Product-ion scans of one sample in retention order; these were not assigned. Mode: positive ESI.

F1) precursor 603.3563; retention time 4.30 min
177.1121=100,
133.0864=93,
188.1035=69,
146.0961=58,
89.0583=55,
166.0896=54,
124.0797=44,
144.0766=44,
221.1395=37,
199.0963=30,
299.1398=28,
210.1132=24,
265.1430=24,
117.0918=22

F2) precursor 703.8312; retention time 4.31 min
133.0871=100,
177.1126=92,
221.1415=55,
89.0593=52,
102.0675=48,
124.0776=42,
210.1206=33,
298.6786=25,
131.0702=25,
155.0978=24,
190.1198=24,
168.1093=22,
90.0623=19,
232.1259=19

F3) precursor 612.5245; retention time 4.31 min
89.0592=100,
133.0860=91,
124.0825=53,
177.1128=48,
210.1185=41,
188.1052=35,
146.0931=28,
102.0663=27,
168.1084=25,
117.0877=23,
166.0935=23,
307.8554=22,
144.0774=17,
232.1342=17

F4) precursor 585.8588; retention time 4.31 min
343.1679=100,
133.0842=96,
89.0589=84,
221.1391=47,
102.0677=35,
199.1273=34,
87.0420=31,
80.0542=30,
177.1117=29,
464.2267=27,
465.2265=26,
146.0938=25,
462.2106=20,
250.8107=18

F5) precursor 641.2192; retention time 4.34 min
177.1129=100,
133.0856=81,
89.0580=67,
102.0688=60,
87.0433=39,
188.1048=32,
124.0815=25,
166.0867=24,
265.1637=23,
221.1410=20,
155.0949=19,
117.0905=18,
80.0537=15,
286.1780=15

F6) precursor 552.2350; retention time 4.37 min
529.2158=100,
493.1937=49,
413.2390=37,
530.2267=34,
511.2033=33,
89.0590=28,
431.2471=28,
395.2239=22,
133.0848=20,
531.2117=19,
414.2444=19,
146.0955=18,
155.0987=16,
177.1090=15

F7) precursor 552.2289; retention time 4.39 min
529.2229=100,
530.2214=53,
413.2381=43,
511.2134=39,
493.1906=31,
431.2464=28,
133.0859=20,
414.2486=17,
432.2436=14,
396.2238=14,
529.1678=12,
291.1227=12,
548.2277=12,
124.0805=12

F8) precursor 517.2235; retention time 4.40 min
142.9380=100,
517.2280=72,
177.1128=11,
188.1039=9,
225.1606=9,
304.0086=9,
479.3074=9,
89.0573=8,
166.0878=8,
487.5611=8,
127.9475=8,
329.1995=8,
95.0450=7,
235.8201=7

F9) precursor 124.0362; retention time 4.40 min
124.0396=100,
96.0784=62,
83.0466=49,
80.0511=47

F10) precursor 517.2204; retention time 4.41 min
142.9407=100,
517.2217=96,
160.9479=37,
358.2653=21,
133.0864=19,
470.9893=16,
382.8514=15,
407.8674=14,
416.2495=12,
279.2164=12,
456.6991=12,
444.6738=12,
401.2569=11,
89.0671=11

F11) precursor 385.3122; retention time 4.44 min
385.3159=100,
145.1046=12,
255.2101=12,
173.1309=12,
241.1965=11,
213.1639=10,
367.3157=10,
201.1662=9,
171.1163=9,
119.0866=8,
129.0879=8,
345.1369=8,
215.1870=8,
323.2754=8

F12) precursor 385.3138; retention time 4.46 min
385.3155=100,
215.1801=19,
109.0979=18,
119.0839=17,
367.3050=16,
161.1346=14,
147.1164=14,
159.1196=10,
350.2935=10,
349.2848=9,
241.2036=9,
211.1490=8,
297.2630=8,
137.0973=8

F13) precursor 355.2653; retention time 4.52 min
355.2672=100,
239.1819=11,
147.1169=11,
213.1647=11,
133.0999=11,
145.0999=8,
261.1853=8,
319.2400=8,
159.1205=8,
199.1499=8,
185.1341=8,
225.1655=6,
259.1659=6,
201.1637=6

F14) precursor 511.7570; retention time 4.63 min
500.2498=100,
500.7516=51,
501.2545=25,
491.2513=10,
279.0412=9,
481.0939=9,
425.1024=6,
280.0655=4,
335.0302=4,
203.1824=4,
261.0311=4,
219.0225=3,
121.1016=3,
501.7521=3

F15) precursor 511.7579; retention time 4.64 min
500.2499=100,
500.7521=73,
501.2555=19,
481.0928=18,
279.0389=17,
293.0185=9,
491.2519=9,
501.7503=6,
425.1019=6,
189.0246=5,
335.0307=5,
203.0254=5,
133.1022=5,
491.7351=5

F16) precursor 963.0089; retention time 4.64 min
507.1338=100,
331.0984=54,
445.1334=38,
525.1489=23,
963.0142=22,
427.1251=19,
415.1182=14,
657.3986=14,
129.0535=12,
508.1448=12,
480.1376=9,
500.2478=8,
185.0405=8,
489.1190=8

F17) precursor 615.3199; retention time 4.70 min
613.3052=100,
615.3226=70,
313.1529=63,
202.0847=46,
311.1366=36,
325.1535=31,
146.0610=12,
203.0869=12,
314.1579=11,
323.1422=11,
490.2298=10,
613.2484=9,
413.2436=8,
203.1783=8

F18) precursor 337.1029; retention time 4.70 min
337.1055=100,
180.1017=24,
316.1510=8,
240.0554=8,
222.0422=7,
303.1718=7,
181.1051=5,
315.1399=4,
124.0776=4,
302.1632=4,
258.0672=4,
301.1532=3,
204.0368=3,
242.0662=3

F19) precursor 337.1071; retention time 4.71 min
337.1065=100,
180.1040=20,
240.0592=6,
258.0641=5,
303.1734=3,
201.0732=2,
301.1583=2,
242.0706=2,
120.0809=2,
224.0610=2,
310.0239=2,
136.1110=2,
178.0493=2,
213.1168=2

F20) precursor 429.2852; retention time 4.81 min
429.2826=100,
382.0056=11,
384.9797=10,
305.6821=10,
313.0555=10,
391.9168=9,
191.1055=9,
187.1123=8,
203.1776=8,
229.2043=8,
81.0662=8,
294.9419=8,
327.3953=8,
237.9512=7

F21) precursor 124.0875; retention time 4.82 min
124.0867=100,
83.0594=3

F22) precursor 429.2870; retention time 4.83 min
429.2855=100,
413.3087=12,
427.3317=10,
189.1709=10,
297.8133=10,
391.9314=10,
232.9973=9,
253.1942=9,
401.1242=9,
331.2230=8,
362.7499=8,
133.1050=8,
237.0112=8,
386.1631=8

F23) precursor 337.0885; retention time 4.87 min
335.2258=100,
95.0866=98,
325.0167=80,
232.9198=71,
329.1123=63,
301.0171=61,
233.1152=59,
243.9202=59,
324.9373=57,
315.1880=55,
251.9763=53,
316.1484=51,
125.0192=49,
144.0976=47

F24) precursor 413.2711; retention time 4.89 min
413.2719=100,
411.2003=11,
329.2220=7,
342.1747=7,
135.1016=7,
362.0255=7,
334.4065=7,
410.7638=7,
157.0601=7,
247.1986=7,
360.6920=7,
389.1678=7,
183.1102=6,
197.0016=6

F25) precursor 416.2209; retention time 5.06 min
119.0861=100,
135.0811=24,
120.0909=19,
135.1251=6,
244.0928=6,
244.0656=5,
136.0824=5,
229.7876=5,
247.0934=5,
147.0653=4,
282.1446=4,
363.8403=4,
111.0467=4,
79.0527=4

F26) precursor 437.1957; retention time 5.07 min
437.1950=100,
424.2700=5,
398.0142=4,
434.7452=4,
276.1510=4,
340.3217=4,
168.9917=4,
428.1508=4,
269.0213=4,
349.0804=3,
312.1192=3,
394.9920=3,
432.1264=3,
250.8546=3

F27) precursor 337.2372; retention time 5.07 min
337.2401=100,
238.8884=12,
315.1400=10,
95.0884=9,
105.0151=8,
120.0792=8,
265.1133=7,
322.2144=7,
320.1710=7,
265.0511=6,
305.0331=6,
335.2978=6,
214.1004=6,
168.0381=6

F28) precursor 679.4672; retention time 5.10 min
679.4699=100,
365.1396=12,
279.0105=10,
337.1232=9,
349.1425=9,
279.1245=8,
162.0084=8,
592.2756=8,
341.3561=8,
427.1351=8,
479.0766=8,
175.0142=7,
521.2679=7,
185.0813=7

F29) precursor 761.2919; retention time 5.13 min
475.1742=100,
299.1431=96,
476.1744=43,
300.1490=33,
746.6438=14,
241.1356=13,
240.1358=11,
285.8684=11,
477.1740=11,
297.1284=11,
474.4735=11,
433.8216=10,
214.1130=9,
226.1316=9

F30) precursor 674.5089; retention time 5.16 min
674.5131=100,
648.0401=20,
175.1366=19,
183.1475=18,
233.1791=18,
117.9987=15,
619.6671=15,
545.3690=14,
367.3084=14,
456.8069=14,
471.9980=14,
558.8408=13,
364.9307=13,
175.0725=12

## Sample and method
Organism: Homo sapiens
Mass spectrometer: impact
Study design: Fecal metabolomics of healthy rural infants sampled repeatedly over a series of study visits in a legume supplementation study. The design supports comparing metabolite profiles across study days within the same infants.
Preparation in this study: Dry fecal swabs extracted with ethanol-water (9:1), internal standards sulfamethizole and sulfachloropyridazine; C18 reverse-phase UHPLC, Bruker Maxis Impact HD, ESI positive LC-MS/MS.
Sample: time: day 2; method: C18 reverse phase, ESI positive, Maxis Impact HD; material: feces; clinical group: healthy; extract: ethanol-water (9:1)
Dataset: Malawi Legume Study
